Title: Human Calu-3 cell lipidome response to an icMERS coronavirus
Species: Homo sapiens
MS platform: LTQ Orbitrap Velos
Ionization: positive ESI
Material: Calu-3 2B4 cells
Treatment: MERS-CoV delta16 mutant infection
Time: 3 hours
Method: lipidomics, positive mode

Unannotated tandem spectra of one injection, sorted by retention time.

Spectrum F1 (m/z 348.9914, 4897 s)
|mass|Rel. Int.|
|:-:|:-:|
|195.213|12|
|267.055|35|
|289.268|26|
|291.169|18|
|303.295|13|
|305.276|14|
|307.218|13|
|313.323|30|
|331.331|100|
|332.401|17|

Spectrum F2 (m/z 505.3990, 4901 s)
|mass|Rel. Int.|
|:-:|:-:|
|421.285|20|
|445.430|41|
|446.312|12|
|447.320|19|
|448.244|15|
|469.514|16|
|487.501|100|
|488.389|36|
|496.849|26|
|497.568|16|

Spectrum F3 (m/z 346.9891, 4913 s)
|mass|Rel. Int.|
|:-:|:-:|
|195.028|9|
|219.078|15|
|233.181|11|
|259.241|15|
|265.091|13|
|287.150|27|
|288.988|18|
|301.212|16|
|305.052|22|
|329.316|100|

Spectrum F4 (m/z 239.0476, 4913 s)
|mass|Rel. Int.|
|:-:|:-:|
|116.968|26|
|117.971|8|
|138.000|63|
|162.000|29|
|179.027|100|
|180.995|41|
|182.154|13|
|195.036|7|
|196.039|32|
|197.040|72|

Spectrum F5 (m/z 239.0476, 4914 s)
|mass|Rel. Int.|
|:-:|:-:|
|133.079|5|
|178.991|100|
|179.892|4|
|181.091|6|
|182.118|11|
|193.182|8|
|196.067|11|
|196.990|44|
|221.125|40|
|222.242|5|

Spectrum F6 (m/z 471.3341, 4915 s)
|mass|Rel. Int.|
|:-:|:-:|
|271.317|21|
|287.138|24|
|383.300|20|
|387.173|18|
|411.265|39|
|413.255|31|
|414.168|20|
|453.418|100|
|454.446|34|
|463.091|23|

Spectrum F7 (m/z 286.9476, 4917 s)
|mass|Rel. Int.|
|:-:|:-:|
|104.976|100|
|177.082|31|
|205.023|31|
|213.064|10|
|227.127|21|
|229.013|11|
|259.212|10|
|268.286|16|
|269.193|60|
|270.124|27|

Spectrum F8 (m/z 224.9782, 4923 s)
|mass|Rel. Int.|
|:-:|:-:|
|164.986|15|
|166.950|13|
|168.080|8|
|179.102|16|
|182.223|10|
|183.142|16|
|183.941|10|
|189.061|10|
|207.117|100|
|208.125|15|

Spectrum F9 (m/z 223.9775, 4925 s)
|mass|Rel. Int.|
|:-:|:-:|
|110.069|45|
|116.062|22|
|124.075|31|
|138.093|30|
|148.097|57|
|153.936|30|
|163.991|67|
|188.139|21|
|206.137|100|
|207.073|29|

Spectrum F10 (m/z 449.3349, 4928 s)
|mass|Rel. Int.|
|:-:|:-:|
|141.082|27|
|142.117|24|
|289.184|22|
|290.218|29|
|291.283|24|
|389.354|24|
|390.367|20|
|391.314|22|
|431.396|100|
|432.379|40|

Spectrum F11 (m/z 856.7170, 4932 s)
|mass|Rel. Int.|
|:-:|:-:|
|184.001|100|
|574.665|5|
|599.576|6|
|600.664|8|
|796.675|9|
|797.813|24|
|799.550|6|
|813.612|7|
|838.834|21|
|839.719|5|

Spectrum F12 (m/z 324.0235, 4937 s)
|mass|Rel. Int.|
|:-:|:-:|
|179.976|15|
|181.026|10|
|262.141|9|
|264.022|95|
|264.966|100|
|266.014|30|
|267.023|14|
|305.178|21|
|306.253|66|
|307.247|31|

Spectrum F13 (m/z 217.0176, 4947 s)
|mass|Rel. Int.|
|:-:|:-:|
|59.072|20|
|111.109|10|
|114.121|10|
|147.047|7|
|155.115|49|
|157.056|100|
|157.918|8|
|173.055|69|
|175.112|22|
|199.024|89|

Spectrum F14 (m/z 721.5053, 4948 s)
|mass|Rel. Int.|
|:-:|:-:|
|184.079|54|
|501.831|46|
|539.282|41|
|551.592|46|
|597.606|67|
|636.162|63|
|661.352|78|
|663.561|46|
|703.362|100|
|704.675|63|

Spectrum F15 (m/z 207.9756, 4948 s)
|mass|Rel. Int.|
|:-:|:-:|
|125.070|1|
|151.123|1|
|166.087|3|
|190.122|2|
|207.976|100|

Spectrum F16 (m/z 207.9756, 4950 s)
|mass|Rel. Int.|
|:-:|:-:|
|110.081|24|
|116.011|45|
|149.138|26|
|149.979|27|
|165.017|52|
|165.933|100|
|166.885|36|
|167.985|34|
|190.122|56|
|191.104|47|

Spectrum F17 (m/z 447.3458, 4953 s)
|mass|Rel. Int.|
|:-:|:-:|
|83.069|1|
|84.988|18|
|99.027|15|
|141.018|71|
|149.016|6|
|287.069|2|
|289.053|100|
|307.151|28|
|429.340|4|
|431.204|4|

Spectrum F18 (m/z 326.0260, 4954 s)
|mass|Rel. Int.|
|:-:|:-:|
|181.998|7|
|238.128|7|
|265.098|9|
|265.985|100|
|266.936|72|
|268.294|6|
|283.196|5|
|307.311|5|
|308.251|35|
|309.161|21|

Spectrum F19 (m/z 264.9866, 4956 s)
|mass|Rel. Int.|
|:-:|:-:|
|97.101|3|
|109.101|2|
|149.132|2|
|221.993|7|
|222.977|100|
|223.978|73|
|224.979|25|
|247.242|6|
|247.971|2|
|264.987|79|

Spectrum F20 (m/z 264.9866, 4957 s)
|mass|Rel. Int.|
|:-:|:-:|
|95.129|7|
|135.076|9|
|151.198|6|
|163.189|6|
|177.160|9|
|191.234|7|
|205.162|8|
|219.219|7|
|223.157|6|
|247.215|100|

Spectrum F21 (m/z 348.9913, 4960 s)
|mass|Rel. Int.|
|:-:|:-:|
|195.044|14|
|204.993|11|
|261.181|21|
|267.090|17|
|289.155|20|
|291.135|9|
|293.122|12|
|307.260|11|
|321.383|10|
|331.179|100|

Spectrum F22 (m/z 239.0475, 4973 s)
|mass|Rel. Int.|
|:-:|:-:|
|116.968|21|
|117.971|9|
|138.000|61|
|162.000|31|
|179.027|100|
|180.995|44|
|182.153|11|
|195.036|6|
|196.039|28|
|197.040|73|

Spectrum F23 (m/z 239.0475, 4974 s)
|mass|Rel. Int.|
|:-:|:-:|
|178.976|100|
|180.070|7|
|180.999|6|
|182.137|11|
|193.186|6|
|195.999|16|
|197.048|42|
|203.161|7|
|221.104|39|
|239.046|26|

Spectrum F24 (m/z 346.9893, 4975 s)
|mass|Rel. Int.|
|:-:|:-:|
|187.038|16|
|219.076|9|
|263.258|16|
|265.033|16|
|277.258|10|
|287.334|21|
|289.250|31|
|305.235|20|
|329.323|100|
|330.366|22|

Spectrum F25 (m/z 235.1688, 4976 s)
|mass|Rel. Int.|
|:-:|:-:|
|149.175|5|
|175.049|10|
|177.073|11|
|179.089|19|
|189.093|10|
|192.970|100|
|194.003|13|
|207.064|6|
|217.103|38|
|218.082|12|

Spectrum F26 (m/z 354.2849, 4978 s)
|mass|Rel. Int.|
|:-:|:-:|
|102.999|100|
|175.028|49|
|175.927|5|
|222.136|4|
|267.042|6|
|294.174|11|
|295.172|9|
|308.307|4|
|336.226|35|
|337.326|41|

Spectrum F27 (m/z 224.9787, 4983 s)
|mass|Rel. Int.|
|:-:|:-:|
|123.059|7|
|140.124|5|
|151.161|7|
|165.127|11|
|167.158|12|
|168.199|7|
|179.120|15|
|184.108|8|
|207.169|100|
|208.163|27|

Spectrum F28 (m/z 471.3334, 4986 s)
|mass|Rel. Int.|
|:-:|:-:|
|271.191|2|
|386.195|3|
|387.259|2|
|389.142|2|
|411.144|8|
|412.038|3|
|413.188|5|
|453.262|9|
|454.317|3|
|471.332|100|

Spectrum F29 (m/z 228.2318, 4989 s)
|mass|Rel. Int.|
|:-:|:-:|
|128.073|72|
|168.053|36|
|169.072|13|
|170.112|26|
|175.178|12|
|186.147|18|
|187.179|20|
|193.218|14|
|210.182|100|
|211.185|30|

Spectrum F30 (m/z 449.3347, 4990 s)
|mass|Rel. Int.|
|:-:|:-:|
|141.054|25|
|142.104|22|
|289.263|12|
|290.231|30|
|291.232|41|
|389.327|36|
|391.105|31|
|407.383|12|
|431.496|100|
|432.480|26|

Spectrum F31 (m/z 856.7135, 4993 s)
|mass|Rel. Int.|
|:-:|:-:|
|183.978|100|
|573.570|11|
|600.705|8|
|643.773|5|
|796.711|16|
|797.811|29|
|798.852|10|
|835.636|5|
|838.474|7|
|839.361|16|

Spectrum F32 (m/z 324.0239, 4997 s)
|mass|Rel. Int.|
|:-:|:-:|
|180.023|14|
|263.953|63|
|264.996|100|
|266.073|25|
|278.069|7|
|280.047|14|
|282.196|7|
|305.359|11|
|306.257|62|
|307.205|32|

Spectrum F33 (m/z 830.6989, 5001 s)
|mass|Rel. Int.|
|:-:|:-:|
|184.019|100|
|631.894|6|
|668.811|5|
|689.762|9|
|726.679|4|
|745.940|4|
|770.649|12|
|771.635|23|
|773.032|4|
|813.214|7|

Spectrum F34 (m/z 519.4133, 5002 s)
|mass|Rel. Int.|
|:-:|:-:|
|459.263|41|
|461.279|16|
|462.153|10|
|475.411|15|
|477.314|9|
|483.355|10|
|487.824|8|
|501.455|100|
|502.478|22|
|511.126|11|

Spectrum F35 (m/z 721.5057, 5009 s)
|mass|Rel. Int.|
|:-:|:-:|
|184.035|46|
|551.475|31|
|626.131|21|
|639.305|30|
|663.639|89|
|677.606|21|
|686.470|24|
|703.482|100|
|704.560|49|
|705.507|29|

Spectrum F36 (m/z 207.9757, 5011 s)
|mass|Rel. Int.|
|:-:|:-:|
|123.095|30|
|149.108|24|
|152.048|16|
|162.184|15|
|165.077|20|
|166.046|95|
|176.125|20|
|180.128|27|
|190.099|100|
|191.149|52|

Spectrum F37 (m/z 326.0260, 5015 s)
|mass|Rel. Int.|
|:-:|:-:|
|238.076|5|
|251.022|4|
|265.999|100|
|266.988|66|
|268.137|7|
|282.118|6|
|284.160|6|
|307.313|7|
|308.232|52|
|309.191|16|

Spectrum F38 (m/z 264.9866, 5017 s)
|mass|Rel. Int.|
|:-:|:-:|
|97.101|2|
|109.101|2|
|135.116|2|
|221.992|7|
|222.977|100|
|223.978|78|
|224.979|26|
|247.242|6|
|247.972|2|
|264.987|83|

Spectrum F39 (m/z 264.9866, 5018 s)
|mass|Rel. Int.|
|:-:|:-:|
|81.070|5|
|95.114|8|
|137.067|6|
|149.110|6|
|165.145|6|
|177.184|4|
|181.018|6|
|205.037|9|
|219.181|5|
|247.212|100|

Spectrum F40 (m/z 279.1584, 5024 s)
|mass|Rel. Int.|
|:-:|:-:|
|148.960|13|
|166.966|20|
|172.193|11|
|205.043|51|
|219.271|14|
|221.084|6|
|243.292|7|
|261.214|36|
|262.170|10|
|279.161|100|

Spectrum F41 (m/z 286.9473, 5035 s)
|mass|Rel. Int.|
|:-:|:-:|
|104.992|100|
|123.107|2|
|145.870|2|
|177.067|34|
|185.154|2|
|204.956|3|
|209.914|3|
|224.964|4|
|258.318|2|

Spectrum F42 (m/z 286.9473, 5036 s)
|mass|Rel. Int.|
|:-:|:-:|
|104.998|100|
|177.112|27|
|205.060|15|
|213.099|9|
|226.931|31|
|229.065|16|
|245.105|19|
|259.236|11|
|269.121|48|
|270.207|14|

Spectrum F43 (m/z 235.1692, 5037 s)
|mass|Rel. Int.|
|:-:|:-:|
|147.115|8|
|175.000|6|
|179.024|20|
|189.121|10|
|191.129|6|
|192.951|100|
|194.150|7|
|207.151|8|
|217.103|45|
|218.122|8|

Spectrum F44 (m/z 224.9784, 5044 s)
|mass|Rel. Int.|
|:-:|:-:|
|137.002|7|
|151.073|9|
|164.081|9|
|165.051|11|
|168.041|8|
|179.072|33|
|183.026|18|
|197.186|7|
|207.166|100|
|208.151|11|

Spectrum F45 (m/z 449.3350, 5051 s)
|mass|Rel. Int.|
|:-:|:-:|
|141.059|10|
|142.076|7|
|289.081|8|
|290.100|13|
|291.114|15|
|309.198|8|
|389.186|16|
|391.218|8|
|431.343|31|
|449.337|100|

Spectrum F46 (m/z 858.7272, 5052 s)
|mass|Rel. Int.|
|:-:|:-:|
|184.003|100|
|575.037|4|
|601.551|5|
|675.494|4|
|771.613|4|
|773.544|8|
|798.479|5|
|799.560|10|
|840.834|15|
|841.805|8|

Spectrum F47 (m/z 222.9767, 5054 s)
|mass|Rel. Int.|
|:-:|:-:|
|123.118|12|
|163.024|24|
|165.121|14|
|167.127|9|
|177.128|16|
|181.085|15|
|181.957|27|
|186.957|8|
|195.190|17|
|205.104|100|

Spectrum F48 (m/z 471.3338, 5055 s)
|mass|Rel. Int.|
|:-:|:-:|
|271.222|25|
|383.293|22|
|389.143|19|
|397.237|19|
|411.306|38|
|412.267|24|
|413.469|37|
|429.229|22|
|453.334|100|
|454.387|34|

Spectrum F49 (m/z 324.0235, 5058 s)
|mass|Rel. Int.|
|:-:|:-:|
|262.155|10|
|264.111|99|
|264.990|100|
|266.108|25|
|267.126|11|
|278.261|11|
|289.212|10|
|305.260|12|
|306.186|87|
|307.144|24|

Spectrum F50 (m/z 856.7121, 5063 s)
|mass|Rel. Int.|
|:-:|:-:|
|183.975|100|
|573.530|6|
|600.627|10|
|771.433|8|
|796.373|9|
|797.681|32|
|798.780|10|
|813.047|7|
|813.768|6|
|838.901|26|

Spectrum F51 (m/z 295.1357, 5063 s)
|mass|Rel. Int.|
|:-:|:-:|
|123.080|35|
|138.000|98|
|162.000|62|
|178.971|49|
|179.026|100|
|180.916|81|
|207.099|69|
|224.976|36|
|237.109|34|
|277.202|40|

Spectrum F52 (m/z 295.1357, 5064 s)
|mass|Rel. Int.|
|:-:|:-:|
|123.082|9|
|179.140|8|
|181.120|8|
|207.137|11|
|235.185|22|
|236.134|7|
|237.194|14|
|259.313|7|
|277.180|100|
|278.239|19|

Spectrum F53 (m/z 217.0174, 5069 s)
|mass|Rel. Int.|
|:-:|:-:|
|59.084|12|
|135.094|11|
|155.014|79|
|157.056|82|
|158.024|20|
|171.135|7|
|173.018|100|
|175.087|28|
|199.109|81|
|217.021|99|

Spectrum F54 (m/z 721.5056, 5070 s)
|mass|Rel. Int.|
|:-:|:-:|
|184.100|39|
|634.139|33|
|636.154|42|
|637.150|51|
|661.582|66|
|662.523|50|
|663.502|26|
|677.387|18|
|703.536|100|
|704.884|82|

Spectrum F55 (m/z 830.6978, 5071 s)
|mass|Rel. Int.|
|:-:|:-:|
|184.014|100|
|532.796|6|
|647.656|8|
|689.879|21|
|746.047|6|
|749.491|6|
|770.654|8|
|771.760|15|
|772.937|16|
|812.990|22|

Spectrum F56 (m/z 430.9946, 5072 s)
|mass|Rel. Int.|
|:-:|:-:|
|98.984|100|
|104.992|26|
|201.195|4|
|208.953|53|
|210.950|22|
|233.232|4|
|311.295|11|
|320.918|9|
|343.013|7|
|361.024|5|

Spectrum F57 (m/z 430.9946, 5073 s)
|mass|Rel. Int.|
|:-:|:-:|
|208.911|13|
|311.379|20|
|318.909|65|
|320.919|100|
|342.997|12|
|349.107|31|
|371.088|26|
|373.266|10|
|387.386|9|
|413.410|38|

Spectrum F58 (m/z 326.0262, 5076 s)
|mass|Rel. Int.|
|:-:|:-:|
|265.164|7|
|266.023|100|
|267.035|63|
|268.037|8|
|280.303|5|
|282.209|6|
|284.349|5|
|290.330|5|
|308.180|50|
|309.274|16|

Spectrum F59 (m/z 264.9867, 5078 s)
|mass|Rel. Int.|
|:-:|:-:|
|95.085|2|
|97.101|2|
|149.132|2|
|221.993|5|
|222.977|100|
|223.978|77|
|224.979|24|
|247.242|7|
|247.973|2|
|264.987|81|

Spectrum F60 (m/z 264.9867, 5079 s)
|mass|Rel. Int.|
|:-:|:-:|
|123.021|5|
|135.168|4|
|137.058|5|
|149.102|8|
|151.166|5|
|163.195|5|
|177.163|4|
|205.151|6|
|247.217|100|
|248.222|4|
